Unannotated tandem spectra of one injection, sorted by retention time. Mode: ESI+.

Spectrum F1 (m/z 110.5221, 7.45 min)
- 56.9655 (8);
- 69.0453 (7);
- 72.9376 (7);
- 77.9992 (16);
- 87.0044 (100);
- 88.0046 (35);
- 88.0235 (9);
- 90.9481 (5);
- 96.0095 (15);
- 97.0098 (20);
- 99.0140 (9)

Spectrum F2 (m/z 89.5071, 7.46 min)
- 54.9884 (6);
- 61.0290 (22);
- 72.0449 (14);
- 72.0813 (100)

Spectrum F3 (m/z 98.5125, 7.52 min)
- 56.9655 (100);
- 57.0454 (17);
- 70.0656 (5);
- 71.0496 (4)

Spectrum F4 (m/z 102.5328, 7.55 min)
- 56.9655 (100);
- 70.0131 (12);
- 79.0183 (40);
- 88.0235 (21)

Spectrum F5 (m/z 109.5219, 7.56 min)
- 69.0453 (5);
- 77.9992 (12);
- 87.0044 (100);
- 96.0097 (9);
- 98.0139 (5)

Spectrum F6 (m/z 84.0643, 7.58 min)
- 55.0089 (5);
- 56.0502 (100)

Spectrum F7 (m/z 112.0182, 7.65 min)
- 56.9655 (7);
- 68.0082 (5);
- 70.8935 (5);
- 70.8969 (5);
- 77.0134 (16);
- 88.0048 (5);
- 89.0023 (100);
- 95.0240 (4);
- 98.0074 (57);
- 100.0119 (5);
- 112.0184 (16)

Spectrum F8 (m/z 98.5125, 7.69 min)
- 56.9654 (100);
- 57.0454 (22);
- 70.0657 (5);
- 71.0498 (5)

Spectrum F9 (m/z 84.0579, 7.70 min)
- 51.0209 (3);
- 56.0501 (59);
- 84.0560 (100)

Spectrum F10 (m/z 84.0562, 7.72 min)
- 56.0502 (79);
- 84.0559 (100)

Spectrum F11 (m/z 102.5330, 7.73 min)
- 56.9655 (100);
- 70.0131 (12);
- 79.0184 (45);
- 88.0234 (17)

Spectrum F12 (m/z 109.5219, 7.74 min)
- 69.0453 (5);
- 72.9375 (4);
- 77.9992 (15);
- 86.0066 (4);
- 87.0044 (100);
- 96.0096 (12);
- 98.0139 (7)

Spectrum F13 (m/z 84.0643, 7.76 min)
- 56.0502 (100)

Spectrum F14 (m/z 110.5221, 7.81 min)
- 56.9655 (4);
- 69.0453 (12);
- 70.0657 (5);
- 72.9377 (6);
- 77.9992 (17);
- 78.9996 (4);
- 87.0044 (100);
- 88.0046 (57);
- 90.9481 (5);
- 96.0096 (13);
- 97.0098 (34);
- 99.0136 (8)

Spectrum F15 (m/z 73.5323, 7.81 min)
- 56.0503 (100);
- 57.0341 (18);
- 61.1831 (10);
- 62.7433 (11);
- 63.3174 (13);
- 71.8324 (13)

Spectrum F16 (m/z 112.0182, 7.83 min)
- 56.9655 (13);
- 77.0132 (11);
- 79.9969 (4);
- 88.0045 (12);
- 89.0023 (100);
- 98.0076 (71);
- 100.0115 (5);
- 107.0128 (5);
- 112.0180 (22)

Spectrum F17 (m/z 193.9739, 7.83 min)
- 58.0658 (25);
- 70.8947 (4);
- 107.0493 (19);
- 135.0440 (100)

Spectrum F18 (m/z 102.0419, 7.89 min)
- 56.9655 (100);
- 70.0132 (13);
- 79.0183 (52);
- 88.0236 (21)

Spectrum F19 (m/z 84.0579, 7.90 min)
- 56.0501 (55);
- 84.0559 (100)

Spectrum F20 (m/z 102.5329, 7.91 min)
- 56.9655 (100);
- 70.0130 (10);
- 79.0183 (29);
- 88.0235 (21)

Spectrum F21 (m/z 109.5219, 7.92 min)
- 69.0452 (6);
- 77.9992 (10);
- 87.0044 (100);
- 96.0096 (11);
- 98.0139 (7)

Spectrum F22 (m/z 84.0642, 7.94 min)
- 56.0502 (100);
- 61.9889 (5)

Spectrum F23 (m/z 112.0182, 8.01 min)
- 70.8966 (9);
- 79.9972 (4);
- 88.0047 (12);
- 89.0023 (100);
- 98.0075 (73);
- 101.0113 (4);
- 112.0180 (34)

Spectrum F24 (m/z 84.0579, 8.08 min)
- 56.0502 (54);
- 56.0712 (3);
- 84.0559 (100)

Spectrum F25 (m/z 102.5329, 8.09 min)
- 56.9655 (100);
- 70.0133 (9);
- 79.0184 (43);
- 88.0238 (15)

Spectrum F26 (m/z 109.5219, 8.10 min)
- 69.0453 (14);
- 72.9376 (6);
- 74.9980 (5);
- 77.9992 (11);
- 86.0068 (4);
- 87.0044 (100);
- 96.0094 (8);
- 98.0139 (14)

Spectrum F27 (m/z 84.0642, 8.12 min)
- 51.9516 (6);
- 56.0502 (100);
- 57.0703 (6)

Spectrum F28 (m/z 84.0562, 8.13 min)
- 56.0502 (54);
- 84.0559 (100)

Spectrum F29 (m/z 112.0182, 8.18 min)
- 88.0048 (9);
- 89.0023 (100);
- 98.0076 (59);
- 112.0179 (28)

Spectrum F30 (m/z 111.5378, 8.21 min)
- 88.0047 (100);
- 89.0023 (66);
- 97.0098 (48);
- 98.0075 (32)

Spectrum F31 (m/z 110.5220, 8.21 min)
- 69.0453 (11);
- 72.9376 (4);
- 77.9992 (7);
- 78.9995 (5);
- 83.0609 (5);
- 87.0044 (53);
- 88.0046 (100);
- 93.0451 (5);
- 96.0097 (4);
- 97.0098 (56)

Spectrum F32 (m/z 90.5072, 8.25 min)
- 62.3595 (5);
- 67.1071 (5);
- 71.3054 (11);
- 72.0813 (100);
- 78.3490 (5)

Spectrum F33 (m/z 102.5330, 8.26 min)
- 56.9655 (100);
- 79.0184 (32);
- 88.0236 (23)

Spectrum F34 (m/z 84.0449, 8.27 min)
- 56.0501 (21);
- 84.0448 (100)

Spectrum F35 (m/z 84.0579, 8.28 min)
- 56.0502 (50);
- 56.9180 (3);
- 67.9174 (3);
- 84.0560 (100)

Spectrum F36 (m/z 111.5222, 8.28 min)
- 78.9994 (7);
- 88.0046 (100);
- 89.0023 (39);
- 97.0099 (53);
- 98.0075 (22)

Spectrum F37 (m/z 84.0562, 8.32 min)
- 56.0502 (59);
- 84.0560 (100)

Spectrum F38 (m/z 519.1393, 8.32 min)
- 73.0474 (31);
- 91.0578 (47);
- 114.0735 (18);
- 149.0450 (24);
- 167.0554 (43);
- 190.0713 (7);
- 225.0427 (12);
- 239.0952 (7);
- 266.9983 (14);
- 281.0508 (15);
- 283.0298 (20);
- 299.0610 (100);
- 344.9752 (24);
- 359.0275 (7);
- 415.0367 (18)

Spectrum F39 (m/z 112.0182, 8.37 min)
- 79.9969 (5);
- 88.0047 (6);
- 89.0023 (100);
- 98.0076 (45);
- 107.0129 (5);
- 112.0181 (29)

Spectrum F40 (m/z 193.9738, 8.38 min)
- 58.0658 (26);
- 107.0494 (19);
- 135.0440 (100)

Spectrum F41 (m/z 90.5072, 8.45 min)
- 65.0391 (5);
- 72.0447 (6);
- 72.0814 (100)

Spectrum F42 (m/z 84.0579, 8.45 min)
- 56.0502 (57);
- 57.0533 (4);
- 64.0658 (3);
- 84.0560 (100)

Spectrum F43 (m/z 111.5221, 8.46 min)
- 57.9355 (4);
- 70.0657 (6);
- 78.9994 (6);
- 88.0046 (100);
- 89.0023 (46);
- 97.0098 (54);
- 98.0074 (22);
- 100.0138 (6)

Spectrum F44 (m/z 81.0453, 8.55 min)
- 54.0345 (100);
- 73.0443 (7);
- 79.0548 (27);
- 81.0452 (86)

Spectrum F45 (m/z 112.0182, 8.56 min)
- 79.9972 (5);
- 88.0046 (7);
- 89.0022 (100);
- 97.0099 (6);
- 98.0075 (78);
- 107.0130 (6);
- 112.0180 (42)

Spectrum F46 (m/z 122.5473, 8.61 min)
- 56.9655 (32);
- 67.0549 (28);
- 79.0185 (47);
- 80.0499 (97);
- 81.0451 (28);
- 81.0703 (40);
- 82.0656 (100);
- 88.0239 (30);
- 95.0494 (88);
- 95.0605 (44)

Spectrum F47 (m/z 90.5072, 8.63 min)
- 65.0391 (4);
- 72.0813 (100)

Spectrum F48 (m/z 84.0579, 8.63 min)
- 56.0501 (50);
- 57.0536 (3);
- 72.1062 (4);
- 84.0560 (100)

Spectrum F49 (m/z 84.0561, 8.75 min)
- 56.0502 (40);
- 57.0535 (5);
- 84.0560 (100)

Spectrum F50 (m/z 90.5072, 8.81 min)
- 61.8854 (5);
- 72.0814 (100)

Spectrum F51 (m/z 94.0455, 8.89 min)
- 53.0393 (9);
- 71.0296 (100);
- 80.0348 (14);
- 83.0379 (13)

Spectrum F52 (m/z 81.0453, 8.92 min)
- 54.0346 (100);
- 79.0548 (18);
- 81.0452 (85)

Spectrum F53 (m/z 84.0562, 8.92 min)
- 55.0550 (3);
- 56.0502 (49);
- 57.0536 (15);
- 84.0560 (100)

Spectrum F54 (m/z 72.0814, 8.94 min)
- 55.0185 (2);
- 55.0550 (38);
- 56.0502 (2);
- 57.0581 (12);
- 69.4826 (14);
- 72.0813 (100)

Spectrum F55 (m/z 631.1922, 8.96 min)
- 73.0473 (43);
- 91.0577 (100);
- 93.0546 (17);
- 114.0735 (32);
- 223.0634 (23);
- 225.0421 (34);
- 226.0429 (23);
- 227.0406 (17);
- 285.0089 (20);
- 287.0074 (18);
- 288.0076 (8);
- 300.0616 (19);
- 301.0602 (9);
- 356.0707 (20);
- 357.0662 (35);
- 358.0688 (33);
- 373.0981 (18);
- 374.0968 (10)

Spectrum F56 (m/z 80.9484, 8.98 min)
- 54.0346 (100);
- 79.0548 (11);
- 80.9483 (14)

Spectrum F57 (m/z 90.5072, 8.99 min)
- 70.0655 (4);
- 72.0813 (100)

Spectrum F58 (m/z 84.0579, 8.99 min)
- 56.0502 (57);
- 57.0535 (38);
- 67.0296 (2);
- 67.0548 (4);
- 84.0560 (100)

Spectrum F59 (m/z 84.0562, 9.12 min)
- 56.0502 (54);
- 57.0535 (51);
- 70.0626 (2);
- 84.0560 (100)

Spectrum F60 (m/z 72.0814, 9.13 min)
- 55.0186 (4);
- 55.0549 (37);
- 57.0580 (12);
- 72.0813 (100)

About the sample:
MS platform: Q Exactive Plus
Study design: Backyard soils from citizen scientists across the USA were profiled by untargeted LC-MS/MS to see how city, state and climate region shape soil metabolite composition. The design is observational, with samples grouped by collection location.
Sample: setting: city: McLoud; method: C18 reverse phase, positive mode, Q Exactive Plus; state: OK; extract: methanol/dichloromethane/ethyl acetate/acetonitrile 1:1:1:1; material: backyard soil
Title: Universtiy of Oklahoma USA soils 2019
